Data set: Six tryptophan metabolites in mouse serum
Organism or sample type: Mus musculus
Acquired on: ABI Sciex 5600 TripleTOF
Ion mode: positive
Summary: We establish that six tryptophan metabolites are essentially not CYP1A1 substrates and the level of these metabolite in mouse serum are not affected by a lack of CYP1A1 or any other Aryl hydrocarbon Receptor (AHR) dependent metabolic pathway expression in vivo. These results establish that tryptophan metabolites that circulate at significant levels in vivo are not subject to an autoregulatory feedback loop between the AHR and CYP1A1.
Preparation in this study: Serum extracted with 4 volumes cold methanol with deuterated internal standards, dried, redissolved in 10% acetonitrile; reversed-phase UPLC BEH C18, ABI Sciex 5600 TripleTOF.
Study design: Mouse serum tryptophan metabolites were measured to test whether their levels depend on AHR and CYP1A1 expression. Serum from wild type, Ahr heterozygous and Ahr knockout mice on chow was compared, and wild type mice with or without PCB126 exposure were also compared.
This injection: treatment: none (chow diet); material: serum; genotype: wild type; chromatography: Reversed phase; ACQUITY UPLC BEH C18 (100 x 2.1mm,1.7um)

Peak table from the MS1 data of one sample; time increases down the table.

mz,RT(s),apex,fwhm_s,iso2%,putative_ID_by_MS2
54.008,36,5.7e3,54,-,
110.008,52,6.7e3,8,-,
226.951,57,3.1e4,10,-,
158.963,57,8.6e3,10,-,
140.068,62,6.4e3,16,-,
191.040,62,2.3e3,8,-,
203.052,65,1.8e5,10,-,
383.117,65,9.3e4,8,3,
205.057,65,3.8e3,8,-,
427.096,67,7.1e3,8,-,
449.077,67,4.4e3,8,-,
116.070,67,3.5e3,16,-,
218.070,73,2.2e3,16,-,
204.123,75,1.1e5,10,-,
79.021,75,4.3e4,10,-,
63.997,75,8.6e3,8,-,
215.016,78,1.3e4,10,-,
308.087,78,1.1e4,16,-,
484.116,78,2.7e3,13,-,
136.075,80,8.5e3,8,-,
130.049,80,5.9e3,10,-,
267.058,80,3.7e3,10,-,
333.086,83,2.3e4,16,-,
355.068,83,6.7e3,10,-,
233.982,96,2.3e3,21,-,
335.977,99,3.0e3,18,-,
153.040,106,5.5e3,13,-,
613.158,109,1.0e5,8,-,
307.083,109,9.3e4,8,-,
182.081,109,3.7e4,8,-,
165.054,109,1.8e4,8,-,
136.075,109,1.3e4,10,-,
202.180,109,8.0e3,10,-,
635.141,109,5.7e3,8,-,
267.058,109,4.8e3,10,-,
278.572,109,3.0e3,10,-,
333.086,111,7.1e4,8,-,
248.149,111,1.8e4,10,-,
229.154,111,4.4e3,13,-,
101.023,111,2.5e3,10,-,
241.155,114,3.0e3,10,-,
137.045,117,2.0e4,8,-,
291.070,117,1.7e4,8,-,
86.096,119,2.4e4,16,-,
386.113,119,6.2e3,10,-,
262.013,122,3.0e3,8,-,
160.076,124,8.8e4,10,-,
132.102,124,5.7e4,13,-,C6H14NO2+
351.181,124,2.7e3,18,-,
128.070,127,3.1e3,8,-,
218.139,130,2.4e4,8,-,
294.155,132,1.1e4,16,3,
276.144,132,5.8e3,10,-,
339.157,132,4.7e3,21,-,
262.165,140,5.1e3,8,-,
359.102,145,2.6e3,10,-,
209.092,166,3.7e3,8,-,
245.149,166,2.6e3,10,-,
247.129,171,6.3e3,8,-,
121.083,174,1.3e4,8,-,
103.054,174,6.2e3,8,-,
311.124,174,3.8e3,8,-,
149.059,174,2.7e3,10,-,
166.086,176,8.1e4,8,1,
120.080,176,7.1e4,8,-,
328.139,184,4.8e3,8,-,
225.074,192,5.4e3,8,-,
217.105,197,4.3e3,10,-,
279.134,197,2.4e3,8,-,
232.154,207,4.8e4,8,-,
367.149,212,6.9e3,8,-,
146.059,215,8.2e3,8,-,
159.091,215,6.9e3,8,-,
205.096,218,8.0e4,10,-,
188.069,218,7.9e4,10,-,
189.073,218,3.1e4,8,-,
227.078,218,5.1e3,8,-,
261.134,236,5.1e3,16,-,
239.089,236,4.0e3,21,-,
195.081,244,6.8e3,10,-,
227.089,249,5.1e4,16,-,
169.086,249,1.7e4,10,-,
151.075,249,9.7e3,13,-,
123.080,249,7.8e3,10,-,
187.096,249,4.7e3,16,-,
453.170,249,3.4e3,16,-,
213.072,257,8.0e3,10,-,
173.080,257,3.6e3,8,-,
246.170,280,4.9e3,8,-,
183.062,280,4.1e3,8,-,
202.047,282,7.3e3,8,-,
105.033,282,5.0e3,8,-,
275.147,282,3.4e3,8,-,
253.105,285,2.9e3,10,-,
211.094,290,4.3e3,10,-,
144.102,293,2.3e3,10,-,
217.107,295,2.7e3,10,-,
606.942,301,9.1e3,13,-,
255.088,303,2.6e3,10,-,
209.078,306,6.6e3,10,-,
